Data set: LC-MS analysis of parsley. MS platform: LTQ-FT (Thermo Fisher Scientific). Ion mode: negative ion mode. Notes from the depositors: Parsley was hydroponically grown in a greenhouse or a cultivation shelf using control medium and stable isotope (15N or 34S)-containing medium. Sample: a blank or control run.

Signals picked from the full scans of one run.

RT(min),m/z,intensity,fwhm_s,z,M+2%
66.92,789.6502,1.8e3,14,-,-
66.92,1105.4983,1.7e3,62,-,-
66.92,502.5100,1.3e3,48,-,-
66.92,1165.9891,1.1e3,46,-,-
66.92,389.2725,1.1e3,37,-,-
66.92,921.2530,1.1e3,17,-,-
66.92,345.4756,9.5e2,17,-,-
67.02,425.2202,7.8e2,26,-,-
67.07,419.2469,2.1e3,269,-,-
67.07,1105.8558,9.7e2,63,-,-
67.07,373.2412,9.5e2,17,-,-
67.07,385.2048,8.0e2,17,-,-
67.07,448.5408,7.0e2,66,-,-
67.12,614.1874,2.4e3,40,-,-
67.12,552.7699,1.9e3,35,-,-
67.12,407.2833,1.9e3,55,-,-
67.12,1105.5150,1.6e3,97,-,-
67.12,345.4833,1.2e3,29,-,-
67.12,423.2233,8.3e2,17,-,-
67.12,394.8363,6.8e2,29,-,-
67.16,690.9579,2.3e3,69,-,-
67.16,1381.8801,1.6e3,17,-,-
67.16,789.6633,1.5e3,69,-,-
67.16,502.5185,1.3e3,17,-,-
67.16,921.2684,1.1e3,49,-,-
67.16,219.8457,9.7e2,20,-,-
67.16,325.1638,8.8e2,32,-,-
67.16,394.8409,8.7e2,29,-,-
67.21,493.1299,7.5e2,131,-,-
67.26,554.1348,7.3e2,26,-,-
67.31,614.2036,1.9e3,17,-,-
67.31,690.9748,1.9e3,23,-,-
67.31,1105.8908,9.2e2,23,-,-
67.31,921.2875,8.2e2,20,-,-
67.31,331.1945,7.4e2,35,-,-
67.41,614.1672,2.3e3,14,-,-
67.41,303.1995,1.3e3,302,-,-
67.41,425.1955,7.2e2,17,-,-
67.50,690.9396,2.3e3,20,-,-
67.50,502.5114,1.4e3,35,-,-
67.50,921.2475,1.1e3,60,-,-
67.55,518.0924,1.1e3,29,-,-
67.55,844.0952,6.9e2,14,-,-
67.60,357.2465,1.2e3,43,-,-
67.60,551.1454,7.4e2,43,-,-
67.64,570.1985,8.4e2,23,-,-
67.64,373.2412,6.8e2,34,-,-
67.64,325.1582,6.8e2,29,-,-
67.74,520.0848,7.5e2,23,-,-
67.74,448.5417,7.3e2,72,-,-
67.74,517.4723,7.2e2,66,-,-
67.79,460.6385,6.9e2,54,-,-
67.84,375.2569,9.6e2,92,-,-
67.84,516.7280,7.1e2,49,-,-
67.88,345.4800,1.1e3,43,-,-
67.88,491.1330,9.3e2,103,-,-
67.88,423.2781,7.4e2,92,-,-
67.93,423.2234,1.2e3,83,-,-
67.93,482.4273,1.1e3,26,-,-
68.03,614.1668,2.5e3,29,-,-
68.03,552.7517,2.1e3,23,-,-
68.03,345.4756,1.1e3,100,-,-
68.07,518.0929,1.3e3,49,-,-
68.07,502.5039,1.0e3,29,-,-
68.12,690.9437,2.4e3,60,-,-
68.12,1105.4879,1.6e3,60,-,-
68.12,453.2708,1.1e3,43,-,-
68.12,394.8241,6.9e2,26,-,-
68.17,1105.9279,9.0e2,14,-,-
68.22,347.2257,8.6e2,57,-,-
68.22,527.0760,7.5e2,52,-,-
68.27,407.2468,8.3e2,177,-,-
68.31,389.2727,1.2e3,72,-,-
68.31,317.2151,1.0e3,77,-,-
68.31,480.8155,9.3e2,31,-,-
68.31,1118.8843,8.2e2,183,-,-
68.36,453.2524,2.2e3,140,-,-
68.36,690.8918,1.4e3,14,-,-
68.36,467.2317,1.3e3,137,-,-
68.36,789.5875,1.0e3,23,-,-
68.36,1105.4098,9.3e2,14,-,-
68.36,450.2253,7.2e2,57,-,-
68.36,437.2574,6.9e2,303,-,-
68.41,670.7182,7.7e2,31,-,-
68.41,315.1807,6.9e2,26,-,-
68.55,614.1315,1.4e3,23,-,-
68.55,518.0927,1.2e3,20,-,-
68.55,449.2211,9.1e2,149,-,-
68.55,749.4301,7.0e2,34,-,-
68.60,690.9285,2.2e3,57,-,-
68.60,303.1995,1.6e3,86,-,-
68.60,389.2727,1.4e3,34,-,-
68.60,502.4977,9.8e2,28,-,-
68.60,425.1920,7.5e2,74,-,-
68.60,344.9785,6.9e2,11,-,-
68.65,614.1531,2.2e3,40,-,-
68.65,552.7362,1.8e3,40,-,-
68.65,502.4886,1.1e3,46,-,-
68.65,921.2077,9.0e2,31,-,-
68.65,368.4970,9.0e2,80,-,-
